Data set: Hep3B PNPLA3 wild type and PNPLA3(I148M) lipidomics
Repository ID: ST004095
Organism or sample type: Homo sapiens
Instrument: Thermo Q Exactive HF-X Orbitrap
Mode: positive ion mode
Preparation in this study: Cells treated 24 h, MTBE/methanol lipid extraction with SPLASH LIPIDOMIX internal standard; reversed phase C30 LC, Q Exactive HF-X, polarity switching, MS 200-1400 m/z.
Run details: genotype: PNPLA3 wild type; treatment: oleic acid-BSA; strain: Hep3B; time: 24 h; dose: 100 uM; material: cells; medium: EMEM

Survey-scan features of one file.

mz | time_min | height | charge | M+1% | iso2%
727.5633 | 17.24 | 1.1e6 | 1 | 50 | -
776.6526 | 17.26 | 2.2e6 | 1 | 59 | 15
896.7097 | 17.26 | 8.1e5 | 1 | 54 | 20
820.7041 | 17.26 | 5.6e5 | - | - | -
699.6035 | 17.29 | 1.9e6 | - | - | -
650.6427 | 17.29 | 8.2e5 | 1 | 57 | -
892.6751 | 17.30 | 8.4e5 | 1 | 46 | -
878.6583 | 17.30 | 7.8e5 | 1 | 71 | -
821.7077 | 17.30 | 6.3e5 | 1 | 37 | -
797.6896 | 17.30 | 5.1e5 | - | - | -
802.6714 | 17.32 | 1.7e6 | 1 | 49 | 19
905.6706 | 17.32 | 7.6e5 | 1 | 48 | -
1011.9171 | 17.33 | 5.2e6 | 1 | 73 | 30
984.9048 | 17.33 | 4.5e6 | 1 | 95 | -
989.8615 | 17.33 | 4.0e6 | 1 | 68 | 23
808.9319 | 17.33 | 6.9e5 | - | - | -
822.5529 | 17.33 | 6.8e5 | - | - | -
947.9112 | 17.35 | 5.6e6 | 1 | 71 | 25
1025.9328 | 17.35 | 9.8e5 | 1 | 98 | -
384.3252 | 17.35 | 8.3e5 | - | - | -
852.6842 | 17.36 | 3.2e6 | - | - | -
369.3513 | 17.36 | 2.0e6 | 1 | 33 | -
703.5676 | 17.36 | 1.2e6 | 1 | 48 | -
701.5487 | 17.36 | 1.0e6 | - | - | -
815.7895 | 17.36 | 9.4e5 | 1 | 57 | -
878.6997 | 17.36 | 8.1e5 | - | - | -
696.5929 | 17.36 | 7.8e5 | 1 | 48 | -
698.6081 | 17.36 | 6.9e5 | - | - | -
920.7083 | 17.36 | 5.3e5 | - | - | -
293.2109 | 17.38 | 5.1e5 | - | - | -
642.6155 | 17.39 | 1.2e6 | 1 | 47 | -
700.6061 | 17.39 | 9.3e5 | - | - | -
664.6712 | 17.39 | 7.4e5 | - | - | -
620.6337 | 17.41 | 5.5e6 | 1 | 43 | 11
674.5814 | 17.41 | 9.8e5 | 1 | 44 | -
688.5202 | 17.41 | 7.9e5 | - | - | -
659.5129 | 17.41 | 6.7e5 | - | - | -
680.6666 | 17.42 | 2.1e6 | - | - | -
879.7027 | 17.42 | 5.3e5 | - | - | -
853.6889 | 17.44 | 1.5e6 | - | - | -
828.6450 | 17.44 | 8.5e5 | 1 | 53 | -
648.6278 | 17.44 | 6.8e5 | - | - | -
819.6660 | 17.44 | 6.1e5 | - | - | -
1129.3168 | 17.45 | 1.8e6 | 1 | 87 | 66
1128.3149 | 17.45 | 1.5e6 | - | - | -
269.2262 | 17.45 | 1.1e6 | 1 | 17 | -
1283.1574 | 17.48 | 6.7e6 | 1 | 92 | 40
1310.1681 | 17.48 | 2.1e6 | 1 | 110 | 57
1288.1120 | 17.48 | 1.9e6 | 1 | 87 | 46
673.5740 | 17.48 | 1.6e6 | - | - | -
854.6952 | 17.48 | 5.2e5 | - | - | -
694.6342 | 17.50 | 7.1e6 | 1 | 50 | 12
699.5891 | 17.50 | 4.5e6 | 1 | 48 | -
1246.1620 | 17.50 | 2.4e6 | 1 | 97 | 37
715.5628 | 17.50 | 1.7e6 | 1 | 46 | -
395.3518 | 17.50 | 1.6e6 | 1 | 25 | -
669.6258 | 17.50 | 1.2e6 | - | - | -
659.5966 | 17.50 | 1.1e6 | 1 | 58 | -
339.2892 | 17.50 | 1.1e6 | 1 | 25 | -
600.6076 | 17.50 | 5.2e5 | - | - | -
1377.1935 | 17.50 | 5.1e5 | - | - | -
867.7033 | 17.51 | 1.2e6 | 1 | 53 | -
834.7173 | 17.51 | 1.1e6 | 1 | 59 | -
818.6620 | 17.51 | 1.1e6 | - | - | -
720.6505 | 17.51 | 9.2e5 | 1 | 56 | -
840.6789 | 17.51 | 5.4e5 | - | - | -
860.7336 | 17.52 | 1.6e6 | 1 | 78 | -
725.6097 | 17.52 | 8.8e5 | - | - | -
887.7481 | 17.54 | 1.4e6 | - | - | -
865.6893 | 17.54 | 1.3e6 | 1 | 51 | -
886.7492 | 17.54 | 1.3e6 | - | - | -
891.7046 | 17.54 | 1.2e6 | 1 | 50 | -
383.3307 | 17.54 | 5.7e5 | - | - | -
995.9104 | 17.55 | 7.6e5 | 1 | 63 | 29
913.7624 | 17.55 | 7.4e5 | - | - | -
724.6592 | 17.55 | 7.4e5 | 1 | 47 | -
656.6316 | 17.58 | 4.2e6 | 1 | 50 | 10
678.6874 | 17.58 | 2.9e6 | 1 | 51 | 9
810.7177 | 17.58 | 7.1e5 | 1 | 51 | -
647.5587 | 17.60 | 7.3e5 | 1 | 52 | -
662.6443 | 17.61 | 8.0e5 | - | - | -
816.6495 | 17.63 | 1.5e6 | 1 | 70 | -
673.5741 | 17.63 | 8.8e5 | - | - | -
644.6343 | 17.63 | 5.0e5 | - | - | -
786.6374 | 17.64 | 6.2e5 | 1 | 34 | -
854.6565 | 17.64 | 6.1e5 | 1 | 60 | -
822.6735 | 17.66 | 2.2e6 | 1 | 57 | -
843.7030 | 17.66 | 6.9e5 | - | - | -
676.6602 | 17.69 | 2.7e6 | 1 | 48 | 12
698.6422 | 17.69 | 1.9e6 | 1 | 52 | 13
658.6494 | 17.69 | 1.8e6 | 1 | 44 | -
893.7202 | 17.71 | 1.5e6 | 1 | 41 | -
660.6646 | 17.71 | 9.4e5 | 1 | 48 | -
630.6160 | 17.72 | 1.9e6 | 1 | 44 | -
652.6724 | 17.72 | 1.2e6 | 1 | 43 | -
632.6344 | 17.72 | 8.9e5 | - | - | -
853.7281 | 17.72 | 6.1e5 | 1 | 48 | -
271.1514 | 17.75 | 1.3e6 | - | - | -
760.6910 | 17.75 | 7.9e5 | - | - | -
217.1046 | 17.77 | 7.7e5 | - | - | -
